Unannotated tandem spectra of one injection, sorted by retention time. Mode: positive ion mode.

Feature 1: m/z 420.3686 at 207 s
# ++++ (>50%)
385.329,403.344
# ++ (5-20%)
403.225,267.264
# + (<5%)
385.133,149.020,185.088,109.101,71.091,100.112,325.054,84.077,325.041,83.052,129.013,71.047,101.060,343.053,329.163,95.084

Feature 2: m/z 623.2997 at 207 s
# ++++ (>50%)
623.295
# ++ (5-20%)
563.207,59.061,535.262

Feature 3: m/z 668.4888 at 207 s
# ++++ (>50%)
668.482
# ++ (5-20%)
100.112,569.376,651.343
# + (<5%)
119.087,569.412,569.336,651.309,569.362

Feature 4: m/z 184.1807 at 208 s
# ++++ (>50%)
184.183,83.000
# +++ (20-50%)
124.028
# ++ (5-20%)
100.046,101.105,100.113,84.086
# + (<5%)
124.076,59.064

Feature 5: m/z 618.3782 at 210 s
# ++++ (>50%)
88.113,531.271
# +++ (20-50%)
88.077
# ++ (5-20%)
119.080,506.195,400.164,531.298,133.067

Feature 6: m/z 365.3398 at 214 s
# ++++ (>50%)
365.341
# +++ (20-50%)
109.102
# ++ (5-20%)
347.268,127.085,100.115,305.245,282.188,281.209,221.124,323.170,71.089,282.144,84.083,217.039,222.126
# + (<5%)
216.907,81.068,306.238,266.153,264.136,239.235,239.161

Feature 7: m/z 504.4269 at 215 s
# ++++ (>50%)
428.364
# +++ (20-50%)
504.425,446.375
# ++ (5-20%)
165.091
# + (<5%)
164.083,88.114,59.062,133.068,353.206,88.076,337.213,487.292,100.113,444.271,324.237,205.125

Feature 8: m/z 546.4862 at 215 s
# ++++ (>50%)
546.483,100.113
# ++ (5-20%)
385.259,429.367,446.372,428.356,447.383,512.345,487.282
# + (<5%)
327.256,529.380,83.086,447.360,185.117,55.061,165.091,84.082,125.099,429.391,101.107,127.114,511.406

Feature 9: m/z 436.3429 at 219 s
# ++++ (>50%)
436.341,149.022,391.284
# ++ (5-20%)
279.158,167.031
# + (<5%)
419.367,113.135,349.191,261.158,261.151,376.045,353.220,294.173,278.154,401.289,353.173,337.184,121.033,261.143,271.979,71.085

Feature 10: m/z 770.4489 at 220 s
# ++++ (>50%)
770.449
# + (<5%)
710.364,671.342,100.111,710.279,184.068,118.119,431.235,83.086,322.141,279.092,285.179,671.321

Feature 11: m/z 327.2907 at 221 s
# ++++ (>50%)
98.985,174.992,251.000
# +++ (20-50%)
215.023,251.045,228.094,310.166,152.065,233.036
# ++ (5-20%)
100.115,155.079,168.058,153.071,88.113,181.060,240.137,229.097,77.044,157.007,309.287
# + (<5%)
251.057,83.087

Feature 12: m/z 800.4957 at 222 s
# ++++ (>50%)
800.496
# ++ (5-20%)
59.064
# + (<5%)
100.109,740.320,100.115,101.108,740.376

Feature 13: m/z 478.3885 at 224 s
# ++++ (>50%)
478.383,88.113
# +++ (20-50%)
88.077
# + (<5%)
460.198,450.186

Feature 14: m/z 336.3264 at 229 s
# ++++ (>50%)
336.324
# +++ (20-50%)
319.306,319.285
# ++ (5-20%)
95.084,149.130,165.097,275.274,97.101,253.153,301.279,123.121,109.102,55.064,93.064
# + (<5%)
81.072,127.086,294.160,69.068,67.056,235.131

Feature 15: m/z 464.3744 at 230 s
# ++++ (>50%)
464.369,74.098
# ++ (5-20%)
447.108,343.011,341.014,447.301
# + (<5%)
381.189,447.133,431.094,165.086,150.097,429.085,181.067,100.103,223.073,84.079,429.379,223.055

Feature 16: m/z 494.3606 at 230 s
# ++++ (>50%)
322.347,435.161
# +++ (20-50%)
477.311,340.360,102.127
# ++ (5-20%)
434.278,407.227,413.099,100.111,229.003,395.251
# + (<5%)
395.194,365.194

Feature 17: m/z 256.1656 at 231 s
# ++++ (>50%)
239.143,163.075
# +++ (20-50%)
154.980,214.147,105.034,127.087,113.953,197.094
# ++ (5-20%)
155.082,85.041,195.955,195.999,59.052,221.191,214.078,69.960,152.928,127.056,198.128,197.108,173.130,155.051

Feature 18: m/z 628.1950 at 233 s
# ++++ (>50%)
371.100,355.070,628.194
# +++ (20-50%)
445.120,223.063,266.999
# ++ (5-20%)
281.051,429.088,341.018,207.031,297.082,611.167
# + (<5%)
241.074,593.148,73.048,593.166,389.110,149.047,221.083,248.990,577.101

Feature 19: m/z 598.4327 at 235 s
# ++++ (>50%)
405.372,598.425
# ++ (5-20%)
581.397,429.373,545.377,545.501
# + (<5%)
471.391,581.513,527.366,447.392,581.284,563.507,318.174,545.400,113.022,527.492,481.378,469.382,417.378,580.345,580.376,563.393

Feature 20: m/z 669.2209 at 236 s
# ++++ (>50%)
669.219
# +++ (20-50%)
59.063
# ++ (5-20%)
219.176
# + (<5%)
279.087,596.366,570.392

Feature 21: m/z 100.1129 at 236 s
# ++++ (>50%)
55.058,83.087,100.114
# + (<5%)
53.042

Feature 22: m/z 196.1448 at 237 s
# ++++ (>50%)
154.977,113.950
# ++ (5-20%)
71.941,69.962,154.095,112.052,54.938,110.988,73.029
# + (<5%)
55.948,154.052,54.945,112.045,59.062

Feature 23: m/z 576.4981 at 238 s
# ++++ (>50%)
559.472,576.491,279.231
# ++ (5-20%)
541.464
# + (<5%)
429.374,523.460,531.273,475.351,417.376,223.164,531.294,319.265,447.346,261.225,559.356,209.155,119.086,447.388,541.421,81.071,133.098,393.312

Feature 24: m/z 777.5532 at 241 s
# ++++ (>50%)
777.552
# ++ (5-20%)
759.501,717.306,760.457
# + (<5%)
219.170,616.180,759.550,324.129,413.276,717.372,387.295,617.395,616.161,100.115,184.074,618.207,542.282,387.148,717.388,717.418,673.363,673.403

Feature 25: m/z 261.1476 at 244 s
# ++++ (>50%)
98.976
# +++ (20-50%)
160.038,99.979,141.005
# ++ (5-20%)
159.001,201.014,139.997,177.079,159.031,54.988,201.030,201.058,121.025
# + (<5%)
159.976,88.112,140.008,139.008,157.020,118.087,97.995,100.117,202.913

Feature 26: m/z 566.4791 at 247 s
# ++++ (>50%)
369.350
# +++ (20-50%)
479.370
# ++ (5-20%)
88.113
# + (<5%)
419.354,161.133,147.117,233.222,461.365,259.240,549.351,88.078,203.180,287.269,219.165,548.439,257.225,189.164,133.100,175.146,100.113,321.250,135.116

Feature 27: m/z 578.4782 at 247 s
# ++++ (>50%)
578.480,479.371,561.486
# +++ (20-50%)
419.351
# ++ (5-20%)
543.473,461.362,100.113,525.464
# + (<5%)
391.317,335.259,307.229,279.195,321.238,293.208,153.054,449.368,251.163,460.309,279.234,348.180,349.274,265.184

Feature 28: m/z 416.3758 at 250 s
# ++++ (>50%)
416.370,88.113
# ++ (5-20%)
399.268,399.324,88.079,381.181,371.309,102.125,399.220,399.250,100.111,135.080,399.352,329.201
# + (<5%)
255.193,83.088,299.160,119.085,88.089,343.130,333.146,107.046

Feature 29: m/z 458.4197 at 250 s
# ++++ (>50%)
88.112
# +++ (20-50%)
88.077,375.214
# ++ (5-20%)
398.297,100.110,286.177,273.182,159.112,156.035,441.316
# + (<5%)
398.280,423.364,357.268

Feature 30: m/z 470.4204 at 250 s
# ++++ (>50%)
470.419,100.113
# ++ (5-20%)
351.256,410.294,453.334,83.087,453.382
# + (<5%)
383.329,369.340,88.111

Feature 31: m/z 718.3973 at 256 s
# ++++ (>50%)
718.398
# ++ (5-20%)
100.114
# + (<5%)
184.074,464.331,128.948,184.092,83.086

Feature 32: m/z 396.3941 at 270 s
# ++++ (>50%)
59.063,396.396
# + (<5%)
297.076,100.112,295.191,115.057,88.110,336.154,259.149

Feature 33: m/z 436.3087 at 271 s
# ++++ (>50%)
419.167
# +++ (20-50%)
149.024,391.288
# ++ (5-20%)
376.286,167.032,418.167,279.159,363.104,419.335
# + (<5%)
148.126,280.114,391.265,279.111,113.131,335.174,293.176,127.146,88.111,225.063,205.037,419.301

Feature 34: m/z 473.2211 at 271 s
# ++++ (>50%)
417.159
# +++ (20-50%)
473.222
# ++ (5-20%)
147.020,361.096,165.031,305.033,229.003
# + (<5%)
147.116,210.993,117.010,159.021,387.149,225.066,215.084

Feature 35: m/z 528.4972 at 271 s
# ++++ (>50%)
528.499,100.113
# ++ (5-20%)
411.382,429.396,83.088
# + (<5%)
468.349,55.056,185.159

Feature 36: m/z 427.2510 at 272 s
# ++++ (>50%)
427.250
# +++ (20-50%)
247.063,179.000
# ++ (5-20%)
164.986,101.112,366.954,100.111,329.146,261.079

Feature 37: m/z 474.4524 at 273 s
# ++++ (>50%)
418.163
# +++ (20-50%)
417.159
# ++ (5-20%)
147.021,362.101
# + (<5%)
361.096,165.031,229.003,306.038,148.024,305.034,210.991,147.118,148.121,117.010,159.020,166.033,362.194,230.005

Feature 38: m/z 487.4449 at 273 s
# ++++ (>50%)
427.264,487.451,469.343,349.246
# +++ (20-50%)
59.063,97.075
# ++ (5-20%)
97.084,211.150,237.165,133.100,89.120

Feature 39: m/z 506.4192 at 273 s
# ++++ (>50%)
377.097,506.418,433.158,489.211
# +++ (20-50%)
321.033,88.113,418.157,88.079
# ++ (5-20%)
489.247,147.021,321.011
# + (<5%)
175.016

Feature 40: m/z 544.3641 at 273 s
# ++++ (>50%)
544.359
# +++ (20-50%)
100.114,509.355
# ++ (5-20%)
485.257,83.087,167.994
# + (<5%)
227.094

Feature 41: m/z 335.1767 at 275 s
# ++++ (>50%)
335.177
# +++ (20-50%)
279.117,271.203
# ++ (5-20%)
243.175,215.145,223.049,227.080
# + (<5%)
145.099,281.142,277.135,149.027,234.122,159.124,57.073,193.043,281.124,214.951,201.166,205.040,159.082,283.150,181.099

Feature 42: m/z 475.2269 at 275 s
# ++++ (>50%)
419.163,475.228
# +++ (20-50%)
418.160
# ++ (5-20%)
147.020
# + (<5%)
417.165,419.258,363.108,223.056,148.022,361.097,392.238,335.170,306.036,165.032,148.129,305.034,224.053,225.062,229.005,212.989,362.087,279.112

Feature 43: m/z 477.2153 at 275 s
# ++++ (>50%)
417.158,335.176
# +++ (20-50%)
361.095,279.115
# ++ (5-20%)
271.205,223.051,305.033,215.144
# + (<5%)
213.162,477.216,243.174,159.081,193.039,57.074,241.062,205.038,297.123,287.023,147.116,343.079,281.131,227.082

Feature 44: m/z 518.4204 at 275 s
# ++++ (>50%)
518.420
# +++ (20-50%)
100.114,473.316,417.158
# ++ (5-20%)
361.193,417.249,249.075
# + (<5%)
83.087,102.094,419.310,305.135,417.275,55.057,279.118,361.099

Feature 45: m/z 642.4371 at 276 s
# ++++ (>50%)
625.320
# +++ (20-50%)
625.413
# ++ (5-20%)
642.429,505.350,512.194,487.343,513.197,569.269,511.197,385.289
# + (<5%)
568.254,119.087,624.317,569.243,239.234,457.136,385.306,338.180,280.117,456.126,625.445,456.154

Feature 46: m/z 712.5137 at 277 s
# ++++ (>50%)
621.309,643.283,694.354
# +++ (20-50%)
694.380,88.115,89.118
# ++ (5-20%)
335.191,184.066,509.189,644.299,92.075,88.074
# + (<5%)
90.121

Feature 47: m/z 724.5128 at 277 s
# ++++ (>50%)
683.228,623.312
# +++ (20-50%)
102.130
# ++ (5-20%)
622.320,184.076,621.317,103.132,622.296,100.114,625.315,510.188
# + (<5%)
566.249,101.114,505.356,511.194,667.195,103.085,104.073,567.251,667.206,399.063

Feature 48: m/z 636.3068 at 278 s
# ++++ (>50%)
621.305
# +++ (20-50%)
219.180,509.187,565.247
# ++ (5-20%)
509.171
# + (<5%)
565.213

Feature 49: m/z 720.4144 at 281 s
# ++++ (>50%)
720.413
# +++ (20-50%)
621.309
# ++ (5-20%)
100.113
# + (<5%)
83.087,509.184,718.115,565.247,55.058

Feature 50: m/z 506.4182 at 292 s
# ++++ (>50%)
88.114
# +++ (20-50%)
88.077
# ++ (5-20%)
471.214,446.376,489.217,399.119
# + (<5%)
423.235,418.364,100.114,377.096,281.049,84.086,489.298,489.360,471.235,268.153,127.090,116.149,433.161,405.187,404.355,193.122

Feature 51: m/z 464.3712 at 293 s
# ++++ (>50%)
464.366,74.098
# +++ (20-50%)
419.325,447.124,341.017
# ++ (5-20%)
381.220,100.114,223.070,431.088,417.318,343.025,419.305,447.104,181.020
# + (<5%)
149.023

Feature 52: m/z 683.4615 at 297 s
# ++++ (>50%)
683.463
# +++ (20-50%)
623.325
# ++ (5-20%)
610.275,59.063,623.430,567.253,579.515
# + (<5%)
563.297,510.177,454.122,410.255,666.343,622.308

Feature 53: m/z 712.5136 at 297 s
# ++++ (>50%)
88.113,88.079
# +++ (20-50%)
625.421,630.466
# ++ (5-20%)
74.101,165.091

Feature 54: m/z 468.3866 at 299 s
# ++++ (>50%)
468.386
# +++ (20-50%)
283.174,427.343
# ++ (5-20%)
451.365,89.059,133.085,331.320,451.175,415.356
# + (<5%)
451.339,100.116,369.316,88.119,102.128,288.934,260.012,177.116,100.110

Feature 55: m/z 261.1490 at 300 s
# ++++ (>50%)
98.976
# +++ (20-50%)
160.004,159.031,201.066,99.978
# ++ (5-20%)
88.079,158.998,140.002
# + (<5%)
160.037,139.008

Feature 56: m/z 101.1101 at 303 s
# ++++ (>50%)
101.111
# +++ (20-50%)
56.061,84.090,59.063
# ++ (5-20%)
55.059
# + (<5%)
60.051,83.089,83.085,54.043,53.040

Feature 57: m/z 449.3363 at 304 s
# ++++ (>50%)
449.339
# +++ (20-50%)
59.063
# ++ (5-20%)
350.338
# + (<5%)
366.234

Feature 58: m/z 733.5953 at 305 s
# ++++ (>50%)
675.543
# +++ (20-50%)
184.074
# ++ (5-20%)
733.593
# + (<5%)
657.536

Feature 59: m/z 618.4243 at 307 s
# ++++ (>50%)
618.424
# ++ (5-20%)
59.064,559.170,600.460
# + (<5%)
522.958,104.105

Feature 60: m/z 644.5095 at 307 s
# ++++ (>50%)
483.359
# +++ (20-50%)
609.469,371.253,227.131,439.387,459.271
# ++ (5-20%)
609.423,371.227,171.103,609.451,177.115,627.473,609.496,459.286,239.235,133.086,439.362

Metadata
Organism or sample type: Homo sapiens
Sample: material: plasma; treatment: peak exercise; clinical group: scleroderma with PAH; method: reversed-phase LC-MS, positive mode, QTOF
Data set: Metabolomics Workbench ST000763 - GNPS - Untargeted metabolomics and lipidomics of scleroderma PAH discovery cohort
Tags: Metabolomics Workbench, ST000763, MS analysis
